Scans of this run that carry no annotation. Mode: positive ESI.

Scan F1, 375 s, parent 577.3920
164.112 (1), 171.032 (1), 242.213 (1), 252.922 (1), 253.145 (3), 281.092 (3), 285.013 (1), 296.957 (1), 305.024 (1), 315.107 (3), 392.196 (2), 410.860 (2), 437.188 (3), 463.689 (3), 498.137 (2), 499.880 (2), 531.212 (2), 533.214 (2), 543.196 (2), 554.719 (2), 559.048 (2), 574.361 (1), 575.322 (2), 575.379 (8), 577.392 (100)

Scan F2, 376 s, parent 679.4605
79.055 (3), 84.079 (1), 101.057 (2), 136.917 (1), 216.011 (2), 225.010 (1), 225.043 (1), 243.215 (2), 261.218 (3), 262.242 (2), 323.140 (2), 328.917 (3), 353.272 (5), 379.956 (2), 429.038 (2), 437.194 (3), 438.223 (2), 438.938 (2), 440.044 (2), 446.846 (1), 454.987 (2), 525.234 (2), 529.631 (2), 542.091 (2), 542.421 (3), 544.973 (1), 578.414 (2), 622.365 (2), 677.513 (2), 679.461 (100)

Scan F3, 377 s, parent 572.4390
175.131 (100), 207.015 (32), 233.171 (18), 271.143 (23), 290.120 (20), 291.220 (28), 297.094 (19), 323.246 (24), 339.952 (25), 351.652 (29), 355.988 (18), 375.917 (25), 381.282 (21), 407.309 (34), 425.128 (26), 427.141 (12), 437.532 (23), 466.030 (18), 476.098 (14), 480.255 (14), 570.067 (14), 570.409 (25), 572.435 (95)

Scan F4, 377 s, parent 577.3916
175.133 (1), 207.071 (2), 225.057 (2), 241.104 (1), 250.912 (3), 267.896 (1), 296.093 (1), 346.977 (1), 443.173 (2), 449.185 (2), 461.276 (1), 497.106 (2), 551.145 (1), 568.541 (2), 574.233 (1), 574.376 (2), 574.431 (2), 575.373 (12), 577.392 (100)

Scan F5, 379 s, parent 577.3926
103.076 (2), 115.074 (3), 117.088 (2), 139.078 (3), 175.134 (2), 205.119 (4), 224.137 (1), 229.138 (3), 246.068 (2), 248.140 (1), 278.192 (2), 293.163 (3), 297.030 (2), 297.081 (1), 298.267 (2), 333.072 (2), 383.062 (2), 391.867 (2), 395.129 (2), 400.200 (2), 401.249 (2), 407.050 (2), 431.069 (2), 437.794 (2), 442.231 (2), 448.310 (3), 483.089 (2), 508.741 (2), 516.923 (3), 521.845 (2), 542.219 (1), 573.162 (2), 574.436 (3), 575.324 (2), 575.380 (22), 577.392 (100)

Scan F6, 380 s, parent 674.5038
84.957 (13), 117.059 (13), 117.089 (100), 118.092 (10), 175.135 (56), 226.907 (12), 233.175 (20), 236.186 (13), 236.877 (12), 269.179 (15), 291.217 (33), 315.872 (9), 318.788 (8), 349.260 (22), 350.269 (10), 384.905 (10), 386.202 (10), 389.253 (11), 418.437 (9), 465.333 (10), 475.098 (16), 480.775 (11), 511.824 (9), 538.966 (18), 545.341 (10), 564.076 (9), 582.024 (10), 601.121 (10), 616.104 (13), 617.760 (9), 621.414 (9), 627.140 (10), 657.484 (23), 658.489 (34), 664.835 (13), 674.513 (92)

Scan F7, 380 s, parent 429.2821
187.116 (12), 247.091 (10), 323.691 (13), 367.071 (6), 427.272 (23), 427.327 (5), 429.283 (100)

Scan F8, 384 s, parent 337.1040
133.059 (13), 136.084 (5), 137.057 (5), 157.080 (5), 171.122 (5), 177.057 (5), 205.019 (6), 208.144 (8), 222.934 (5), 226.034 (5), 238.103 (7), 241.105 (5), 274.147 (4), 275.989 (5), 277.136 (7), 285.078 (6), 287.115 (5), 293.213 (5), 309.113 (5), 317.247 (5), 323.136 (4), 326.375 (7), 329.105 (7), 331.226 (4), 332.214 (5), 334.142 (6), 335.217 (7), 337.105 (100)

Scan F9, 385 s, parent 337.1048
102.090 (6), 113.001 (6), 123.124 (9), 127.039 (9), 136.094 (6), 151.111 (10), 202.101 (7), 214.891 (7), 217.073 (8), 235.021 (5), 239.112 (6), 241.162 (7), 243.092 (7), 249.185 (7), 263.021 (9), 273.991 (8), 275.975 (8), 280.953 (6), 285.095 (10), 286.164 (6), 299.015 (6), 301.134 (9), 305.242 (6), 311.128 (6), 315.191 (6), 318.222 (7), 329.109 (7), 335.225 (7), 335.252 (6), 337.105 (100)

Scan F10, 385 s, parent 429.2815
125.034 (11), 158.919 (12), 192.948 (13), 210.958 (8), 260.097 (17), 282.085 (10), 308.894 (15), 316.089 (8), 327.022 (8), 337.159 (8), 341.121 (10), 355.159 (15), 429.277 (100)

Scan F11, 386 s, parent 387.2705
81.030 (4), 145.026 (6), 167.055 (6), 177.051 (7), 200.098 (8), 213.097 (8), 267.086 (6), 289.176 (9), 291.145 (7), 342.981 (7), 345.185 (7), 347.146 (6), 385.257 (14), 385.388 (4), 387.275 (100)

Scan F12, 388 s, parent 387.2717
135.035 (7), 157.028 (8), 197.017 (10), 259.098 (11), 265.022 (6), 269.956 (7), 272.175 (4), 273.109 (6), 275.089 (11), 291.094 (9), 291.160 (9), 300.980 (9), 305.151 (8), 314.040 (9), 321.028 (10), 321.142 (9), 322.041 (7), 347.139 (6), 356.129 (10), 358.118 (7), 359.073 (7), 365.161 (12), 374.113 (8), 385.119 (6), 385.207 (6), 385.265 (21), 387.271 (100)

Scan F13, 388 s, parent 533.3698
117.090 (7), 163.130 (6), 187.021 (10), 197.125 (6), 203.164 (3), 214.087 (6), 283.007 (5), 291.021 (6), 297.163 (6), 323.908 (3), 336.982 (3), 347.154 (5), 360.683 (5), 378.160 (9), 399.186 (5), 403.423 (9), 414.133 (4), 447.992 (5), 523.230 (4), 523.819 (9), 527.612 (3), 531.268 (4), 531.869 (3), 533.363 (100)

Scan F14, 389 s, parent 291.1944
105.016 (8), 105.068 (5), 117.069 (5), 123.118 (5), 133.098 (7), 137.005 (5), 138.135 (5), 139.117 (7), 145.050 (13), 145.085 (6), 147.077 (5), 149.096 (5), 159.118 (8), 160.018 (5), 162.104 (6), 178.030 (4), 189.102 (5), 189.131 (5), 203.109 (5), 205.124 (6), 206.871 (6), 207.135 (5), 227.044 (5), 232.039 (5), 253.113 (5), 258.858 (5), 262.176 (5), 266.904 (7), 268.985 (5), 273.186 (14), 274.192 (9), 274.892 (6), 287.154 (5), 289.009 (5), 289.134 (10), 291.199 (100)

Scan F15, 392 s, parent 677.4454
117.088 (1), 213.117 (2), 227.019 (1), 289.058 (3), 305.118 (1), 306.888 (2), 313.892 (1), 329.176 (2), 331.207 (2), 343.131 (1), 381.887 (2), 384.278 (3), 389.713 (2), 391.151 (1), 399.374 (1), 407.810 (1), 418.138 (2), 476.107 (3), 499.148 (1), 519.160 (1), 551.430 (1), 558.412 (1), 583.392 (1), 588.969 (4), 614.022 (2), 621.464 (2), 629.221 (1), 638.474 (2), 648.390 (2), 674.477 (2), 675.363 (1), 675.430 (18), 677.442 (100)

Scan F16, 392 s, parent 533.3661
186.126 (4), 207.097 (6), 229.147 (10), 244.926 (3), 296.058 (7), 352.949 (3), 358.170 (5), 359.071 (4), 397.407 (4), 443.172 (4), 497.318 (5), 507.084 (4), 531.348 (11), 533.367 (100)

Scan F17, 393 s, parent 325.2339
181.954 (8), 194.921 (13), 209.133 (7), 231.056 (9), 235.130 (9), 241.035 (8), 241.072 (10), 243.932 (5), 257.095 (5), 262.130 (8), 263.125 (9), 265.084 (11), 265.221 (13), 283.904 (7), 285.277 (11), 285.893 (5), 301.063 (10), 305.907 (23), 307.128 (7), 307.905 (8), 323.147 (41), 325.234 (100)

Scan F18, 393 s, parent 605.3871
101.057 (5), 121.024 (6), 168.986 (6), 198.950 (4), 318.056 (5), 324.196 (5), 337.068 (4), 337.106 (4), 352.974 (4), 369.184 (5), 371.726 (6), 372.051 (3), 374.991 (4), 383.141 (4), 385.221 (3), 402.870 (8), 408.072 (3), 442.827 (3), 446.205 (7), 447.022 (6), 480.993 (3), 487.323 (3), 503.326 (12), 539.774 (4), 545.369 (8), 561.346 (8), 563.832 (5), 569.373 (4), 603.408 (8), 603.449 (4), 605.385 (100)

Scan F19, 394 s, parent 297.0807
85.019 (8), 121.067 (9), 133.064 (8), 144.888 (7), 164.986 (9), 183.098 (7), 191.010 (12), 198.046 (9), 207.033 (14), 209.009 (32), 211.929 (8), 212.976 (9), 213.007 (10), 223.024 (21), 225.046 (100), 226.038 (12), 227.023 (17), 230.002 (25), 231.002 (8), 239.958 (7), 247.078 (7), 248.968 (18), 248.990 (12), 252.953 (8), 257.240 (9), 265.022 (33), 266.997 (94), 268.001 (32), 275.066 (12), 279.243 (6), 281.053 (55), 282.043 (15), 283.031 (97), 284.035 (38), 285.027 (26), 297.080 (14)

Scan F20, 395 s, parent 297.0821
91.057 (4), 178.997 (2), 191.000 (9), 192.000 (5), 192.973 (2), 193.981 (3), 194.999 (2), 207.031 (3), 209.011 (17), 210.017 (2), 210.035 (2), 211.006 (2), 221.032 (2), 223.029 (15), 225.044 (44), 226.041 (11), 227.022 (8), 228.031 (3), 228.999 (11), 238.965 (2), 246.975 (2), 248.987 (15), 250.962 (2), 265.020 (21), 266.019 (9), 266.999 (65), 268.001 (19), 268.293 (2), 268.994 (15), 281.050 (54), 281.236 (3), 282.051 (16), 283.030 (100), 284.033 (27), 285.027 (10), 297.084 (10)

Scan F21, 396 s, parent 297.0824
91.055 (8), 186.029 (3), 190.999 (6), 191.998 (2), 192.982 (4), 194.995 (4), 195.042 (2), 205.015 (3), 207.033 (8), 208.027 (3), 209.010 (13), 210.995 (4), 211.990 (2), 214.012 (2), 223.027 (9), 225.042 (53), 226.041 (5), 227.023 (14), 229.002 (8), 247.012 (4), 248.988 (15), 249.991 (4), 250.985 (4), 257.247 (2), 265.019 (28), 266.023 (12), 266.999 (68), 267.999 (14), 269.000 (6), 281.051 (74), 282.052 (15), 283.029 (100), 284.031 (25), 285.027 (11), 286.033 (2), 297.079 (7)

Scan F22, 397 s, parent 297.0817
109.108 (3), 173.124 (3), 186.028 (13), 191.002 (3), 192.989 (3), 195.032 (10), 205.015 (3), 206.018 (3), 207.029 (7), 209.010 (4), 216.122 (4), 223.036 (4), 223.063 (13), 225.043 (31), 226.041 (9), 227.022 (3), 227.168 (3), 229.000 (4), 247.009 (4), 247.056 (3), 247.161 (4), 248.986 (15), 249.986 (4), 265.015 (14), 266.025 (5), 266.997 (51), 267.999 (9), 268.995 (5), 281.052 (100), 281.121 (3), 282.050 (20), 283.032 (87), 284.029 (14), 285.030 (9), 295.168 (3), 297.080 (14)

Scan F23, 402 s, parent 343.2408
83.083 (9), 107.087 (8), 141.051 (100), 151.074 (12), 163.074 (16), 183.174 (13), 197.036 (9), 211.136 (11), 215.005 (9), 223.058 (13), 234.225 (9), 239.122 (12), 243.175 (12), 244.128 (13), 248.904 (11), 251.206 (11), 255.155 (30), 258.043 (8), 263.845 (11), 265.161 (9), 272.032 (12), 273.125 (8), 282.106 (10), 283.972 (11), 285.199 (10), 297.081 (8), 298.970 (10), 308.253 (8), 319.130 (10), 329.088 (10), 333.279 (9), 335.206 (10), 337.111 (11), 339.163 (8), 341.119 (9), 341.227 (9)

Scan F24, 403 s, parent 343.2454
84.959 (6), 141.051 (100), 142.057 (7), 152.030 (5), 194.192 (8), 202.118 (7), 205.126 (7), 211.131 (7), 217.122 (7), 223.053 (6), 223.083 (7), 225.039 (12), 227.129 (11), 234.180 (6), 245.037 (9), 250.145 (12), 255.151 (16), 256.161 (11), 262.125 (7), 263.069 (9), 279.035 (10), 284.121 (5), 284.180 (6), 285.200 (26), 286.205 (5), 295.329 (11), 297.897 (6), 301.058 (6), 324.217 (8), 330.154 (5), 330.395 (8), 331.912 (6), 335.026 (7), 337.942 (5), 341.225 (12), 343.248 (17)

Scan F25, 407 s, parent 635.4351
208.943 (4), 247.084 (4), 248.132 (3), 316.176 (5), 330.967 (5), 333.164 (2), 335.233 (3), 357.705 (5), 383.006 (2), 389.181 (3), 393.167 (3), 393.221 (3), 394.032 (3), 429.268 (5), 496.152 (2), 540.205 (2), 547.042 (5), 559.037 (2), 573.182 (5), 593.047 (3), 632.486 (4), 633.097 (2), 633.424 (17), 635.435 (100)

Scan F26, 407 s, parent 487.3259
128.969 (7), 175.136 (7), 221.089 (6), 242.964 (4), 243.079 (3), 245.025 (6), 248.098 (7), 250.970 (4), 267.895 (3), 272.958 (7), 306.196 (5), 363.149 (5), 367.324 (6), 376.995 (6), 409.038 (4), 442.872 (4), 447.982 (5), 463.059 (3), 467.355 (5), 470.116 (6), 476.322 (7), 479.339 (6), 485.300 (8), 487.323 (100)

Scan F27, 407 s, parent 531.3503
115.074 (6), 117.092 (5), 127.092 (7), 156.033 (9), 186.979 (7), 194.989 (7), 196.080 (7), 200.129 (5), 202.003 (6), 235.029 (7), 235.110 (5), 246.934 (5), 276.999 (7), 331.215 (10), 337.144 (6), 339.194 (4), 355.916 (6), 355.992 (4), 360.954 (9), 371.069 (7), 374.954 (6), 383.208 (5), 406.218 (4), 407.029 (8), 408.147 (5), 417.048 (4), 444.368 (7), 445.941 (6), 457.018 (6), 472.106 (5), 473.003 (5), 519.499 (7), 528.364 (4), 529.184 (7), 529.317 (5), 531.355 (100)

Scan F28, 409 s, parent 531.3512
137.059 (6), 197.087 (7), 207.976 (6), 237.124 (6), 247.086 (5), 273.151 (7), 291.039 (10), 293.967 (3), 301.216 (8), 333.168 (4), 377.441 (9), 378.164 (6), 380.245 (9), 387.187 (5), 388.702 (4), 396.069 (3), 399.042 (3), 412.987 (4), 423.953 (6), 435.213 (4), 455.180 (4), 470.181 (5), 470.908 (4), 484.148 (7), 511.312 (4), 529.289 (4), 529.332 (11), 531.349 (100)

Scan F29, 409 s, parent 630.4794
117.089 (31), 175.129 (41), 223.088 (19), 223.121 (22), 237.107 (23), 251.197 (19), 262.920 (20), 291.212 (36), 294.007 (24), 307.119 (19), 315.158 (21), 317.123 (17), 333.168 (12), 342.088 (24), 349.263 (16), 349.286 (20), 403.964 (16), 407.963 (17), 423.269 (11), 470.456 (35), 472.945 (12), 493.178 (25), 551.144 (17), 553.224 (17), 576.230 (15), 585.095 (16), 611.441 (17), 613.453 (32), 627.272 (11), 628.099 (20), 628.333 (11), 628.487 (31), 630.476 (100)

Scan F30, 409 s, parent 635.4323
175.133 (2), 180.052 (2), 217.139 (1), 225.062 (2), 227.124 (2), 295.191 (1), 333.200 (1), 339.187 (1), 345.218 (1), 346.223 (1), 376.997 (1), 383.171 (2), 392.154 (1), 406.033 (2), 436.238 (1), 438.171 (2), 447.085 (1), 447.207 (1), 476.122 (1), 486.181 (1), 497.365 (1), 503.477 (2), 508.145 (2), 547.169 (1), 550.662 (1), 576.150 (2), 581.596 (1), 595.101 (1), 603.355 (1), 603.393 (1), 603.426 (2), 630.492 (1), 632.357 (1), 632.493 (3), 633.412 (13), 635.431 (100)

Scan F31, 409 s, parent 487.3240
81.069 (8), 135.124 (6), 163.040 (7), 177.050 (10), 277.182 (6), 281.105 (7), 314.355 (3), 330.958 (5), 332.147 (8), 337.101 (3), 345.213 (9), 358.088 (5), 419.950 (5), 429.143 (5), 459.200 (4), 464.812 (6), 485.271 (10), 485.308 (6), 487.320 (100)

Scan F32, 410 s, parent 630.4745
118.089 (15), 175.016 (16), 194.891 (13), 233.174 (15), 292.945 (13), 296.089 (13), 313.154 (14), 315.164 (18), 315.684 (13), 317.176 (24), 319.186 (15), 325.163 (14), 333.176 (100), 339.188 (22), 349.257 (13), 350.269 (17), 351.188 (66), 355.068 (17), 367.271 (17), 385.034 (12), 390.000 (12), 398.897 (13), 417.081 (13), 429.293 (15), 437.101 (18), 484.892 (17), 507.186 (15), 518.263 (27), 527.383 (18), 537.975 (20), 546.108 (15), 592.395 (13), 609.383 (17), 628.370 (31), 628.420 (17), 630.479 (84)

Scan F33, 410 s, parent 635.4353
243.949 (3), 280.913 (2), 308.807 (2), 317.209 (2), 320.034 (4), 325.236 (2), 333.171 (3), 333.904 (2), 339.157 (2), 339.187 (6), 349.255 (2), 359.111 (2), 415.167 (1), 445.282 (4), 486.772 (5), 515.171 (2), 535.256 (2), 547.214 (2), 563.486 (4), 565.416 (2), 572.133 (2), 615.069 (3), 631.947 (2), 632.483 (3), 633.419 (9), 635.435 (100)

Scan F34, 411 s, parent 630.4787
115.072 (33), 117.091 (100), 167.973 (60), 176.139 (46), 189.150 (40), 233.168 (71), 234.114 (38), 236.865 (31), 236.906 (50), 259.122 (38), 259.210 (60), 315.157 (38), 317.208 (50), 333.170 (79), 334.187 (31), 334.943 (37), 335.180 (31), 337.079 (33), 337.269 (46), 339.207 (60), 351.183 (69), 352.176 (56), 371.143 (31), 380.890 (50), 382.154 (44), 400.037 (67), 442.712 (73), 462.172 (87), 475.712 (62), 549.211 (50), 561.051 (35), 593.382 (40), 609.378 (63), 613.419 (29), 627.241 (46), 630.479 (33)

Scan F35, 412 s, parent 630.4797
117.084 (53), 151.009 (30), 167.001 (49), 175.135 (100), 199.038 (74), 252.876 (42), 266.995 (42), 283.018 (51), 291.218 (33), 313.186 (51), 331.162 (72), 336.189 (70), 357.066 (53), 360.975 (53), 381.291 (40), 403.202 (40), 429.887 (60), 477.203 (84), 480.784 (77), 482.053 (37), 503.265 (26), 541.656 (77), 574.680 (26), 584.327 (44), 599.415 (42), 608.688 (51), 627.392 (30), 628.470 (51)

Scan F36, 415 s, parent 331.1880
121.100 (8), 123.112 (8), 143.949 (13), 171.121 (11), 196.106 (14), 217.817 (18), 227.136 (8), 239.237 (19), 242.996 (9), 257.977 (14), 262.117 (10), 273.141 (9), 275.109 (8), 275.149 (15), 278.901 (9), 281.053 (10), 283.023 (12), 287.192 (9), 297.100 (10), 299.060 (22), 301.149 (13), 307.056 (9), 313.172 (36), 313.220 (13), 313.266 (21), 314.182 (8), 319.877 (8), 323.143 (9), 324.169 (10), 329.090 (21), 331.187 (100)

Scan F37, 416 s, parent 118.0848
112.950 (5), 118.085 (100)

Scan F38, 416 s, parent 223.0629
102.948 (35), 110.022 (24), 151.096 (35), 178.994 (20), 207.032 (23), 217.032 (26), 223.062 (100)

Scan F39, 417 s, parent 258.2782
85.100 (4), 113.096 (5), 125.128 (8), 133.068 (8), 176.983 (6), 177.016 (4), 177.049 (4), 182.067 (10), 183.136 (5), 188.017 (5), 191.076 (6), 199.006 (5), 203.998 (6), 204.147 (7), 210.947 (7), 215.005 (6), 223.106 (5), 225.099 (6), 227.148 (7), 239.218 (5), 240.269 (8), 241.138 (5), 245.012 (6), 251.041 (5), 254.080 (14), 258.278 (100)

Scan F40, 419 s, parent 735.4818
118.097 (3), 124.986 (2), 131.064 (4), 176.136 (3), 185.014 (3), 233.176 (2), 252.851 (4), 253.141 (2), 259.073 (2), 297.254 (2), 314.174 (3), 325.028 (2), 349.267 (3), 375.244 (2), 378.173 (4), 381.005 (3), 422.261 (3), 464.122 (2), 518.099 (3), 560.346 (3), 575.251 (2), 577.911 (2), 600.261 (3), 615.050 (2), 677.963 (3), 687.225 (4), 695.977 (3), 715.519 (4), 719.973 (4), 722.430 (2), 731.559 (3), 732.557 (3), 733.359 (2), 733.465 (42), 733.556 (2), 735.484 (100)

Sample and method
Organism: Citrus sinensis
Mass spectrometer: maXis 4G
Study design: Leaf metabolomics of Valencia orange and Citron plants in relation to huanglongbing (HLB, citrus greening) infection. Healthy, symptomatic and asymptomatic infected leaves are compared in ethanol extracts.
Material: leaf
Extract: ethanol
Strain: Valencia orange
Project: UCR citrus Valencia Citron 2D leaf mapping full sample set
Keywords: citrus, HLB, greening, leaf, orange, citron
